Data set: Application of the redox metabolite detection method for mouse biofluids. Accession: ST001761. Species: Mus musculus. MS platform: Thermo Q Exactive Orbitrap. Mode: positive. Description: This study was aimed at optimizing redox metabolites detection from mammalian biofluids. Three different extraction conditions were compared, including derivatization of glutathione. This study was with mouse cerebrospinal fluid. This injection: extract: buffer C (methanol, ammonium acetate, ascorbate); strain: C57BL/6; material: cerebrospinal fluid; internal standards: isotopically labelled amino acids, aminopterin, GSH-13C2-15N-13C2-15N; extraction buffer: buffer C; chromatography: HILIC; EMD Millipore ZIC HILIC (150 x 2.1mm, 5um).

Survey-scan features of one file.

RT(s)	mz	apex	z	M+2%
585	588.446	2.0e4	-	-
585	277.179	1.9e4	-	-
587	168.123	3.5e4	-	-
587	118.050	2.4e4	-	-
587	183.019	2.3e4	-	-
587	249.999	2.1e4	-	-
587	129.091	2.0e4	-	-
587	405.299	2.0e4	-	-
587	96.044	1.6e4	-	-
587	140.107	1.5e4	-	-
588	293.989	4.0e4	-	-
588	144.927	2.7e4	-	-
588	518.431	2.7e4	-	-
588	183.102	2.7e4	-	-
588	185.117	2.6e4	-	-
588	621.439	2.3e4	-	-
588	203.143	2.2e4	-	-
588	476.198	1.7e4	-	-
590	399.144	7.5e4	-	-
590	196.980	6.8e4	-	-
590	445.119	3.4e4	-	-
590	380.336	2.9e4	-	-
590	214.059	2.7e4	-	-
590	535.265	2.3e4	-	-
590	234.022	2.3e4	-	-
590	332.005	1.8e4	-	-
590	137.071	1.6e4	-	-
592	231.097	4.1e4	-	-
592	143.040	3.4e4	-	-
592	225.196	2.6e4	-	-
592	155.154	2.4e4	-	-
592	170.117	2.4e4	-	-
592	176.055	1.8e4	-	-
592	362.210	1.8e4	-	-
593	278.012	4.3e4	-	-
593	160.080	4.0e4	-	-
593	452.010	3.4e4	-	-
593	198.014	3.1e4	-	-
593	193.159	2.3e4	-	-
593	466.981	2.1e4	-	-
593	317.149	2.0e4	-	-
593	189.148	2.0e4	-	-
593	90.055	1.7e4	-	-
593	183.138	1.6e4	-	-
595	136.060	5.9e4	-	-
595	113.071	2.9e4	-	-
595	340.971	2.3e4	-	-
595	550.216	2.3e4	-	-
595	100.039	1.7e4	-	-
596	98.984	4.8e4	-	-
596	173.021	4.4e4	-	-
596	520.435	3.1e4	-	-
596	166.046	2.8e4	-	-
596	246.001	2.6e4	-	-
596	216.985	2.5e4	-	-
596	362.015	2.2e4	-	-
598	683.025	4.5e4	-	-
598	600.519	4.3e4	-	-
598	643.021	3.7e4	-	-
598	195.003	3.3e4	-	-
598	280.162	2.5e4	-	-
598	665.014	2.4e4	-	-
598	236.058	2.3e4	-	-
598	320.989	2.2e4	-	-
598	123.080	2.1e4	-	-
598	189.123	1.9e4	-	-
598	338.999	1.8e4	-	-
599	701.035	4.0e4	-	-
599	190.972	3.4e4	-	-
599	116.071	2.5e4	-	-
599	615.007	2.2e4	-	-
599	175.112	1.9e4	-	-
601	211.019	6.1e4	-	-
601	661.031	5.3e4	-	-
601	407.016	3.5e4	-	-
601	363.040	3.0e4	-	-
601	695.018	2.8e4	-	-
601	358.044	2.7e4	-	-
603	188.129	2.5e4	-	-
603	614.482	2.4e4	-	-
605	167.154	7.2e4	-	-
605	223.119	6.3e4	-	-
605	297.057	5.8e4	-	-
605	487.028	5.7e4	-	-
605	115.123	5.5e4	-	-
605	580.322	5.1e4	-	-
605	140.126	5.0e4	-	-
605	150.128	4.6e4	-	-
605	228.018	4.6e4	-	-
605	75.093	4.5e4	-	-
605	185.092	4.3e4	-	-
605	428.083	4.1e4	-	-
605	449.366	3.8e4	-	-
605	87.092	3.8e4	-	-
605	72.081	3.7e4	-	-
605	159.149	3.7e4	-	-
605	131.118	3.6e4	-	-
605	424.362	3.5e4	-	-
605	116.107	3.1e4	-	-
605	122.096	3.0e4	-	-
605	372.065	2.7e4	-	-
607	447.023	5.1e4	-	-
607	269.044	5.0e4	-	-
607	216.014	4.0e4	-	-
607	342.997	4.0e4	-	-
607	332.045	3.6e4	-	-
607	298.100	3.3e4	-	-
607	472.339	3.2e4	-	-
607	238.092	2.4e4	-	-
609	270.982	6.7e4	-	-
609	274.040	5.9e4	-	-
609	423.007	5.2e4	-	-
609	465.033	4.5e4	-	-
609	379.018	4.3e4	-	-
609	249.000	4.2e4	-	-
609	272.007	3.9e4	-	-
609	679.040	3.3e4	-	-
609	224.076	3.0e4	-	-
609	425.041	2.6e4	-	-
609	251.046	2.4e4	-	-
609	362.015	2.4e4	-	-
609	123.080	2.1e4	-	-
609	223.096	1.7e4	-	-
611	215.016	7.5e4	-	-
611	337.000	5.7e4	-	-
611	433.039	5.0e4	-	-
611	128.034	4.4e4	-	-
611	397.028	4.1e4	-	-
611	315.067	3.4e4	-	-
611	360.077	3.1e4	-	-
611	240.142	3.0e4	-	-
611	215.003	3.0e4	-	-
611	181.083	1.7e4	-	-
614	358.980	4.9e4	-	-
614	176.067	4.5e4	-	-
614	526.431	4.1e4	-	-
614	228.071	4.0e4	-	-
614	193.122	3.1e4	-	-
614	417.040	3.0e4	-	-
614	457.013	2.9e4	-	-
614	225.072	2.8e4	-	-
614	340.393	2.8e4	-	-
614	451.049	2.5e4	-	-
614	188.053	2.4e4	-	-
614	138.091	2.2e4	-	-
614	175.112	1.9e4	-	-
616	210.007	3.1e4	-	-
616	233.014	3.0e4	-	-
616	464.143	2.1e4	-	-
618	253.066	6.2e4	-	-
618	112.039	4.5e4	-	-
618	758.219	3.8e4	-	-
618	677.007	3.7e4	-	-
618	190.972	3.1e4	-	-
618	615.227	2.9e4	-	-
618	233.174	2.8e4	-	-
618	125.096	2.5e4	-	-
618	180.087	2.5e4	-	-
618	213.048	2.5e4	-	-
620	157.133	6.0e4	-	-
620	437.345	4.3e4	-	-
620	478.995	3.9e4	-	-
620	381.079	3.8e4	-	-
620	327.252	3.6e4	-	-
620	121.040	3.5e4	-	-
620	144.065	3.5e4	-	-
620	174.992	3.2e4	-	-
620	225.196	2.1e4	-	-
620	189.123	2.1e4	-	-
620	296.035	1.7e4	-	-
622	235.092	3.7e4	-	-
622	444.989	3.6e4	-	-
622	115.112	3.6e4	-	-
622	166.107	3.3e4	-	-
622	472.339	2.7e4	-	-
622	180.110	2.6e4	-	-
622	285.200	2.6e4	-	-
622	138.055	2.3e4	-	-
622	546.463	1.9e4	-	-
625	251.041	5.4e4	-	-
625	74.098	5.1e4	-	-
625	198.014	2.8e4	-	-
625	493.407	2.7e4	-	-
625	340.267	2.5e4	-	-
625	332.999	2.0e4	-	-
625	332.005	1.8e4	-	-
627	364.121	3.8e4	-	-
627	169.122	3.3e4	-	-
627	287.221	3.2e4	-	-
627	261.120	3.2e4	-	-
627	166.097	3.2e4	-	-
627	361.365	3.1e4	-	-
627	320.989	3.0e4	-	-
627	424.363	2.9e4	-	-
627	117.102	2.8e4	-	-
627	145.170	2.7e4	-	-
627	226.159	2.7e4	-	-
627	685.202	2.4e4	-	-
627	111.055	2.4e4	-	-
627	186.185	2.4e4	-	-
